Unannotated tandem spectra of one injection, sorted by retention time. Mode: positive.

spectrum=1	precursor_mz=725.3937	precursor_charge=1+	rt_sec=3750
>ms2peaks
333.305 143
340.017 100
351.333 559
361.244 257
362.257 379
364.250 1000
365.245 854
601.667 56
627.620 74
666.530 708
682.538 102
707.523 483
708.394 242

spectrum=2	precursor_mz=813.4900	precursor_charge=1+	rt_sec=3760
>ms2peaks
183.988 1000
207.926 113
342.034 74
417.425 81
418.445 212
419.441 252
435.470 115
436.480 349
437.469 601
438.455 135
439.430 98
627.571 170
628.579 905
632.673 72
725.551 105
753.657 148
795.616 294
796.457 152

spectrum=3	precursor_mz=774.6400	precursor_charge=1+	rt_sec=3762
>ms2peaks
184.019 1000
385.256 48
390.262 139
633.656 127
731.507 75
756.717 42

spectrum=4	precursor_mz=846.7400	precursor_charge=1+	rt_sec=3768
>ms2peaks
184.024 1000
184.988 133
575.622 47
661.667 309
705.647 42
827.895 43
828.775 130
846.733 58

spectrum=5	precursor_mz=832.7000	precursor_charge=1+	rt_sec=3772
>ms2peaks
184.010 1000
185.020 180
371.042 96
691.770 211
706.537 46
773.477 91

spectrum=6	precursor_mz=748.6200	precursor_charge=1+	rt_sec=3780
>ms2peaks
184.026 1000
185.001 101
364.252 741
385.260 286
390.284 48
563.626 45
607.610 197
730.551 149

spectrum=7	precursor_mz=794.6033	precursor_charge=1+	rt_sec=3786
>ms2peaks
184.020 1000
264.215 52
521.573 95
523.523 171
549.508 67
614.661 157
632.751 54
653.582 709
670.662 46
735.580 282
776.660 44
777.608 42

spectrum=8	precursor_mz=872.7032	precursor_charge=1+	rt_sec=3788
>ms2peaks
184.026 1000
575.492 53
687.679 171
757.668 43
813.811 50
854.787 76
855.776 145

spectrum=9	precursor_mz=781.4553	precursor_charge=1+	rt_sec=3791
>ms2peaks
184.013 78
339.958 159
389.390 421
392.282 60
393.293 48
407.389 1000
420.334 49
509.533 69
510.451 51
640.684 56
656.752 67
657.742 46
721.519 145
722.612 132
764.298 361

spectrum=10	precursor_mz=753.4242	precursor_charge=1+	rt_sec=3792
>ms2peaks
339.970 177
361.330 477
362.301 127
364.245 93
365.227 50
379.357 1000
390.387 56
392.307 568
393.277 457
612.599 90
709.545 74
710.652 42
734.643 61
735.703 242
736.432 321

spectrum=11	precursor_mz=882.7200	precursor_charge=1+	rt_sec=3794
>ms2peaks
184.020 1000
283.022 49
621.608 56
622.589 216
623.623 83
741.790 100
795.573 72
823.717 107
839.790 67
882.708 224

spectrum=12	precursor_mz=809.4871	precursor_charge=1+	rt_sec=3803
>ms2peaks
340.064 108
417.458 450
435.444 1000
749.615 62
792.421 202

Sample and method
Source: Homo sapiens
Acquired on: LTQ Orbitrap Velos
Preparation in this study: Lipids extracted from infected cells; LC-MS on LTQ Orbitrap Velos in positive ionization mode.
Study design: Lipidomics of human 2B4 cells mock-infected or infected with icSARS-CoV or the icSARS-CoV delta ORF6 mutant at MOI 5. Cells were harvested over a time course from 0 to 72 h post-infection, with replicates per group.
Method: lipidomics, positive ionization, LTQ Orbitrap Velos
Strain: 2B4
Time: 48 h post-infection
Material: cells
Dose: MOI 5
Treatment: icSARS-CoV infection
Dataset: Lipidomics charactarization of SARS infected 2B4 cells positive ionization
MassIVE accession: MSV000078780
